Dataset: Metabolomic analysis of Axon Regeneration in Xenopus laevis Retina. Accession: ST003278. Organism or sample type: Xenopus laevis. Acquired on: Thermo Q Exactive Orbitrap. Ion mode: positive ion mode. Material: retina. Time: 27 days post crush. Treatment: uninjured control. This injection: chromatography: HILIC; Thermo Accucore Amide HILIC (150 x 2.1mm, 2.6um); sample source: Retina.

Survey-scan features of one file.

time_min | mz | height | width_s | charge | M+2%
4.98 | 278.0663 | 1.9e5 | 5 | 2 | -
4.98 | 324.1502 | 1.8e5 | 5 | - | -
4.98 | 300.3253 | 1.8e5 | 4 | 1 | -
4.98 | 141.1019 | 1.8e5 | 7 | - | -
5.00 | 79.9902 | 1.1e6 | 6 | - | -
5.00 | 157.0968 | 2.5e5 | 7 | - | -
5.00 | 179.1481 | 2.2e5 | 5 | - | -
5.14 | 79.9902 | 1.9e6 | 4 | 1 | 8
5.14 | 118.1227 | 1.7e6 | 5 | - | -
5.14 | 232.1150 | 1.7e6 | 8 | 1 | 1
5.14 | 144.9818 | 1.3e6 | 26 | - | -
5.14 | 273.1665 | 8.0e5 | 7 | 1 | -
5.14 | 111.0918 | 7.8e5 | 3 | - | -
5.14 | 166.1071 | 7.3e5 | 7 | 1 | -
5.14 | 132.0030 | 6.8e5 | 7 | - | -
5.14 | 217.1042 | 6.8e5 | 7 | 1 | -
5.14 | 215.1249 | 5.7e5 | 4 | 1 | -
5.14 | 146.9800 | 5.6e5 | 27 | 1 | -
5.14 | 255.1560 | 3.8e5 | 7 | 1 | -
5.14 | 196.1440 | 3.2e5 | 4 | 1 | -
5.14 | 90.9770 | 3.0e5 | 7 | - | -
5.14 | 121.9744 | 2.6e5 | 4 | - | -
5.14 | 164.1278 | 2.5e5 | 4 | 1 | -
5.14 | 313.1976 | 2.4e5 | 4 | 1 | -
5.14 | 146.0185 | 1.9e5 | 7 | - | -
5.14 | 85.0765 | 1.8e5 | 4 | - | -
5.14 | 173.0781 | 1.7e5 | 4 | - | -
5.14 | 130.0974 | 1.7e5 | 5 | - | -
5.16 | 87.0921 | 1.4e6 | 5 | 1 | -
5.16 | 74.0980 | 3.0e5 | 5 | - | -
5.16 | 100.0872 | 2.9e5 | 4 | - | -
5.16 | 121.0162 | 2.6e5 | 5 | - | -
5.16 | 115.1230 | 2.4e5 | 5 | - | -
5.16 | 74.0981 | 2.3e5 | 4 | - | -
5.21 | 158.9638 | 2.9e5 | 8 | - | -
5.28 | 90.9770 | 3.4e5 | 3 | - | -
5.28 | 118.1226 | 2.8e5 | 9 | - | -
5.31 | 90.9769 | 2.0e5 | 4 | - | -
5.37 | 203.2225 | 1.4e6 | 5 | 1 | -
5.37 | 104.1071 | 1.1e6 | 14 | - | -
5.37 | 166.1070 | 3.8e5 | 12 | - | -
5.37 | 172.9793 | 2.0e5 | 12 | 1 | -
5.38 | 113.1074 | 1.3e6 | 4 | 1 | -
5.38 | 79.9901 | 9.5e5 | 4 | 1 | 8
5.38 | 75.1003 | 7.4e5 | 4 | - | -
5.38 | 226.9508 | 7.3e5 | 5 | 1 | 1
5.38 | 106.0458 | 6.9e5 | 4 | 1 | -
5.38 | 273.1663 | 5.2e5 | 5 | 1 | -
5.38 | 132.0030 | 4.9e5 | 7 | - | -
5.38 | 217.1041 | 4.7e5 | 4 | 1 | -
5.38 | 255.1559 | 3.3e5 | 4 | 1 | -
5.38 | 158.9637 | 3.3e5 | 5 | 1 | -
5.38 | 87.0920 | 3.1e5 | 4 | - | -
5.38 | 240.9664 | 3.1e5 | 9 | 1 | -
5.38 | 111.0917 | 2.8e5 | 4 | 1 | -
5.38 | 215.1248 | 2.4e5 | 5 | - | -
5.38 | 256.2990 | 2.4e5 | 4 | 1 | -
5.38 | 313.1975 | 2.1e5 | 5 | 1 | -
5.38 | 308.9535 | 2.1e5 | 4 | 1 | -
5.38 | 199.9901 | 1.9e5 | 4 | - | -
5.38 | 332.3301 | 1.8e5 | 4 | 1 | -
5.38 | 294.9380 | 1.8e5 | 4 | 1 | -
5.38 | 304.2989 | 1.8e5 | 4 | 1 | -
5.49 | 74.0969 | 2.4e6 | 5 | - | -
5.49 | 113.1074 | 3.4e5 | 5 | - | -
5.54 | 105.0424 | 2.5e6 | 9 | - | -
5.54 | 74.0969 | 1.1e6 | 6 | - | -
5.56 | 113.1074 | 2.2e5 | 5 | - | -
5.58 | 74.0969 | 2.1e6 | 6 | - | -
5.58 | 203.2225 | 8.8e5 | 9 | 1 | 1
5.61 | 104.1071 | 9.8e5 | 9 | - | -
5.63 | 105.0424 | 2.5e6 | 4 | - | -
5.65 | 74.0969 | 1.6e6 | 4 | - | -
5.72 | 105.0424 | 1.3e6 | 4 | - | -
5.91 | 105.0424 | 5.1e5 | 6 | 1 | -
5.91 | 232.1149 | 2.3e5 | 4 | 1 | -
5.93 | 284.3303 | 4.0e5 | 5 | 1 | -
6.01 | 105.0425 | 7.3e5 | 4 | 1 | -
6.10 | 74.0969 | 3.4e5 | 8 | - | -
6.15 | 105.0425 | 1.3e6 | 10 | 1 | -
6.15 | 104.1072 | 5.3e5 | 4 | 1 | -
6.19 | 105.0425 | 1.3e6 | 7 | 1 | -
6.19 | 232.1150 | 1.8e5 | 12 | - | -
6.24 | 284.3304 | 4.6e5 | 4 | 1 | 2
6.29 | 105.0424 | 6.3e5 | 6 | - | -
6.38 | 284.3303 | 5.0e5 | 4 | 1 | 2
6.64 | 113.1074 | 2.2e5 | 13 | 1 | -
6.66 | 284.3303 | 4.9e5 | 9 | 1 | 2
6.71 | 105.0424 | 7.8e5 | 7 | - | -
6.71 | 74.0969 | 3.5e5 | 4 | 1 | -
6.71 | 104.1071 | 2.8e5 | 4 | - | -
6.76 | 105.0425 | 1.0e6 | 8 | 1 | -
6.80 | 105.0424 | 8.1e5 | 4 | 1 | -
6.80 | 104.1071 | 4.4e5 | 4 | 1 | -
7.02 | 105.0424 | 7.1e5 | 4 | 1 | -
7.04 | 105.0425 | 2.4e6 | 4 | 1 | -
7.04 | 104.1072 | 9.3e5 | 4 | 1 | -
7.04 | 284.3303 | 7.3e5 | 4 | 1 | 2
7.04 | 83.0608 | 2.5e5 | 4 | 1 | -
7.06 | 74.0969 | 6.0e5 | 5 | - | -
